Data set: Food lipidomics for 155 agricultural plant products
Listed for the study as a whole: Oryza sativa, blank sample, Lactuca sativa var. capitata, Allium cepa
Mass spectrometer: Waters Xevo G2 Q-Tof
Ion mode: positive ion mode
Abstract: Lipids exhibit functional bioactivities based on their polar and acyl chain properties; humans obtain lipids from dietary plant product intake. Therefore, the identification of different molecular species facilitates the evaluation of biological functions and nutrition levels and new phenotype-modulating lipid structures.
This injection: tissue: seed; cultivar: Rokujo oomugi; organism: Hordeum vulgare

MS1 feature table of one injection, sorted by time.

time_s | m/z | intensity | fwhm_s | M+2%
161 | 251.170 | 6.4e2 | 2 | -
161 | 395.254 | 1.3e3 | 5 | -
161 | 195.102 | 6.2e2 | 12 | -
161 | 614.479 | 5.7e2 | 5 | -
161 | 632.495 | 1.6e3 | 4 | -
161 | 650.505 | 1.5e3 | 6 | -
161 | 141.092 | 1.2e3 | 6 | -
161 | 690.522 | 9.2e2 | 2 | -
161 | 705.464 | 8.6e2 | 3 | -
161 | 199.172 | 7.8e2 | 17 | -
161 | 185.083 | 6.9e2 | 2 | -
161 | 274.164 | 6.9e2 | 2 | -
161 | 134.117 | 6.5e2 | 2 | -
161 | 684.537 | 1.3e3 | 9 | -
161 | 167.108 | 1.1e3 | 29 | -
161 | 419.314 | 6.8e2 | 1 | -
161 | 141.128 | 6.1e2 | 1 | -
161 | 276.145 | 6.0e2 | 11 | -
162 | 185.122 | 9.6e2 | 3 | -
162 | 827.551 | 8.3e2 | 1 | -
162 | 673.532 | 7.3e2 | 3 | -
162 | 121.124 | 6.9e2 | 12 | -
162 | 311.188 | 6.1e2 | 3 | -
162 | 394.334 | 1.0e3 | 3 | -
162 | 591.420 | 8.2e2 | 2 | -
162 | 171.097 | 7.6e2 | 2 | -
162 | 193.145 | 5.8e2 | 8 | -
162 | 269.142 | 9.1e2 | 1 | -
162 | 190.961 | 1.0e3 | 2 | -
163 | 690.479 | 1.1e3 | 2 | -
163 | 139.051 | 7.3e2 | 1 | -
163 | 153.092 | 1.3e3 | 2 | -
163 | 213.113 | 1.2e3 | 15 | -
163 | 197.120 | 1.2e3 | 3 | -
163 | 280.165 | 9.3e2 | 2 | -
163 | 338.342 | 9.2e2 | 2 | -
163 | 245.139 | 7.4e2 | 11 | -
163 | 121.121 | 6.1e2 | 3 | -
163 | 157.087 | 2.0e3 | 2 | -
163 | 391.283 | 1.7e3 | 3 | -
